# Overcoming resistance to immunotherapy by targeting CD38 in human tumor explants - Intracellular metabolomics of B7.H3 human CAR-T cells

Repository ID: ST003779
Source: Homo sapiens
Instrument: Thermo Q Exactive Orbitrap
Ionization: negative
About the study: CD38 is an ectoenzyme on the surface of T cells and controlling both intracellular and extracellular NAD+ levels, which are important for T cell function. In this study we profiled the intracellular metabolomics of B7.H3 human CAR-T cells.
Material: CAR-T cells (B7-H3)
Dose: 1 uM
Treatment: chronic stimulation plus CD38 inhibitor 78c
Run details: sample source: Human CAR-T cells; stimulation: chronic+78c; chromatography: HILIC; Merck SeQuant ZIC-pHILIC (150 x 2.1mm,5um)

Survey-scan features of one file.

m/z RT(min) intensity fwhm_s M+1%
437.221 1.66 1.6e5 10 -
305.248 1.66 1.6e5 13 -
441.252 1.66 1.4e5 13 -
211.097 1.66 1.4e5 30 -
870.589 1.68 7.7e5 18 45
842.559 1.68 5.0e5 17 69
921.320 1.68 2.5e5 10 -
397.226 1.68 2.5e5 14 -
852.578 1.68 2.4e5 16 70
136.999 1.68 1.4e5 47 -
96.977 1.70 7.0e5 65 -
303.233 1.70 3.3e5 15 -
724.524 1.70 2.9e5 13 -
255.221 1.70 2.7e5 12 -
806.593 1.70 2.7e5 14 -
403.306 1.70 2.0e5 17 -
323.189 1.70 2.0e5 14 -
373.168 1.70 1.4e5 12 -
744.554 1.70 1.4e5 22 -
832.608 1.70 1.4e5 14 -
671.143 1.72 9.0e5 13 25
313.077 1.72 7.1e5 14 25
847.593 1.72 5.6e5 18 -
309.173 1.72 4.8e5 10 23
279.232 1.72 2.2e5 12 -
845.577 1.72 1.9e5 18 -
367.215 1.72 1.5e5 12 -
373.044 1.72 1.4e5 8 -
323.168 1.74 8.4e5 13 21
232.924 1.74 7.2e5 7 -
763.563 1.74 7.0e5 22 48
183.011 1.74 6.8e5 13 -
485.133 1.74 6.3e5 22 28
279.163 1.74 5.7e5 12 20
672.405 1.74 4.4e5 12 37
339.163 1.74 4.2e5 10 -
269.248 1.74 3.8e5 10 -
686.423 1.74 3.7e5 12 -
687.426 1.74 2.9e5 9 -
907.304 1.74 2.3e5 9 -
381.134 1.74 2.1e5 12 -
281.134 1.74 2.1e5 10 -
794.558 1.74 2.0e5 17 -
337.184 1.74 1.8e5 12 -
79.957 1.74 1.8e5 6 -
700.438 1.74 1.6e5 10 -
77.793 1.74 1.4e5 13 -
472.119 1.74 1.4e5 18 -
227.201 1.76 8.6e5 15 -
315.136 1.76 8.0e5 9 16
327.163 1.76 6.3e5 14 -
341.179 1.76 5.7e5 10 -
269.121 1.76 4.0e5 12 -
353.200 1.76 3.0e5 15 -
307.137 1.76 2.7e5 10 -
337.145 1.76 2.7e5 13 -
369.979 1.76 2.7e5 8 -
240.058 1.76 2.5e5 14 -
241.216 1.76 2.3e5 15 -
253.217 1.76 2.3e5 14 -
249.152 1.76 2.2e5 7 -
355.167 1.76 2.0e5 10 -
351.160 1.76 1.8e5 13 -
133.066 1.76 1.6e5 14 -
856.609 1.76 1.5e5 22 -
355.194 1.76 1.4e5 10 -
279.123 1.78 7.8e5 15 26
269.211 1.78 6.3e5 16 18
280.951 1.78 6.1e5 7 -
385.178 1.78 4.0e5 12 -
200.094 1.78 2.4e5 10 -
297.046 1.78 2.1e5 18 -
292.890 1.78 1.7e5 14 -
804.578 1.78 1.4e5 21 -
223.028 1.80 9.2e5 15 -
471.117 1.80 6.8e5 16 -
248.079 1.80 4.3e5 14 36
283.101 1.80 3.3e5 8 -
277.144 1.80 3.1e5 27 -
395.150 1.80 2.2e5 15 -
293.121 1.80 2.0e5 10 -
321.152 1.80 1.9e5 8 -
447.133 1.80 1.8e5 16 -
269.131 1.80 1.7e5 8 -
343.158 1.80 1.6e5 13 -
329.142 1.80 1.6e5 9 -
224.027 1.80 1.5e5 22 -
528.271 1.80 1.4e5 20 -
313.148 1.81 4.2e5 10 -
269.085 1.81 2.8e5 9 -
205.159 1.81 2.8e5 23 -
281.142 1.81 2.3e5 8 -
265.156 1.81 2.3e5 10 -
328.166 1.81 1.7e5 12 -
122.036 1.83 9.3e5 13 -
164.046 1.83 4.1e5 8 -
187.062 1.83 4.1e5 7 -
191.057 1.83 3.7e5 10 -
255.069 1.83 3.6e5 9 -
216.088 1.83 3.6e5 14 -
121.040 1.83 3.3e5 15 -
271.227 1.83 3.0e5 19 -
160.051 1.83 2.7e5 30 -
146.072 1.83 2.4e5 14 -
267.105 1.83 2.4e5 9 -
228.088 1.83 2.3e5 8 -
184.062 1.83 2.2e5 12 -
190.073 1.83 2.1e5 12 -
191.093 1.83 2.0e5 9 -
283.191 1.83 1.9e5 19 -
217.072 1.83 1.8e5 10 -
241.084 1.83 1.7e5 12 -
228.204 1.83 1.7e5 13 -
341.142 1.83 1.6e5 13 -
225.071 1.83 1.6e5 8 -
190.062 1.83 1.4e5 13 -
168.989 1.83 1.4e5 5 -
199.170 1.85 6.5e5 12 -
257.175 1.85 5.9e5 10 -
147.067 1.85 4.3e5 17 -
239.128 1.85 1.6e5 15 -
299.026 1.85 1.4e5 10 -
121.052 1.87 1.1e6 6 -
148.051 1.87 1.1e6 7 -
136.051 1.87 9.2e5 7 -
175.062 1.87 7.6e5 10 -
157.052 1.87 7.3e5 6 -
171.067 1.87 7.1e5 6 -
189.078 1.87 6.0e5 9 -
159.067 1.87 5.9e5 10 -
118.041 1.87 5.8e5 12 -
133.052 1.87 5.6e5 16 -
162.067 1.87 5.5e5 10 -
202.073 1.87 5.0e5 9 -
150.067 1.87 4.7e5 8 -
186.078 1.87 4.3e5 6 -
95.025 1.87 3.9e5 5 -
177.078 1.87 3.8e5 12 -
152.046 1.87 3.7e5 10 -
198.078 1.87 3.7e5 6 -
179.057 1.87 3.7e5 13 -
108.020 1.87 3.6e5 7 -
149.046 1.87 3.6e5 10 -
125.035 1.87 3.6e5 12 -
166.062 1.87 3.5e5 10 -
111.020 1.87 3.4e5 9 -
92.025 1.87 3.1e5 6 -
173.083 1.87 3.0e5 10 -
178.062 1.87 2.9e5 9 -
135.067 1.87 2.9e5 10 -
225.089 1.87 2.8e5 10 -
160.062 1.87 2.8e5 9 -
205.072 1.87 2.6e5 12 -
138.067 1.87 2.6e5 12 -
144.056 1.87 2.4e5 13 -
113.035 1.87 2.3e5 8 -
139.051 1.87 2.3e5 14 -
212.094 1.87 2.1e5 12 -
177.041 1.87 2.0e5 8 -
200.057 1.87 2.0e5 13 -
203.093 1.87 2.0e5 10 -
138.030 1.87 1.9e5 8 -
174.067 1.87 1.9e5 12 -
255.099 1.87 1.8e5 13 -
269.139 1.87 1.5e5 19 -
185.154 1.89 6.5e5 12 14
255.159 1.89 1.8e5 12 -
222.040 1.91 7.8e5 10 11
241.053 1.91 6.3e5 7 -
433.030 1.91 2.2e5 9 -
211.133 1.91 1.5e5 13 -
401.110 1.93 2.0e5 9 -
201.066 1.93 1.4e5 10 -
299.114 1.95 4.2e5 10 -
209.094 1.95 2.1e5 8 -
253.144 1.95 1.8e5 13 -
261.058 1.95 1.6e5 8 -
360.120 1.95 1.4e5 8 -
166.040 1.97 8.1e5 9 -
149.009 1.97 7.6e5 8 -
329.125 1.97 3.6e5 13 23
385.115 1.97 2.4e5 8 -
227.038 1.99 7.2e5 7 14
201.113 1.99 4.1e5 8 -
155.107 1.99 3.1e5 15 -
498.288 1.99 2.7e5 10 33
199.133 1.99 1.5e5 19 -
507.056 2.01 6.6e5 7 30
177.092 2.01 4.0e5 8 -
667.190 2.01 3.4e5 7 -
417.073 2.01 2.5e5 7 -
355.073 2.01 2.4e5 6 -
195.905 2.01 1.5e5 22 -
247.144 2.01 1.4e5 10 -
287.030 2.03 1.8e5 9 -
169.123 2.03 1.7e5 17 -
117.034 2.03 1.6e5 7 -
221.081 2.03 1.4e5 20 -
136.051 2.05 1.0e6 5 -
175.062 2.05 9.4e5 5 -
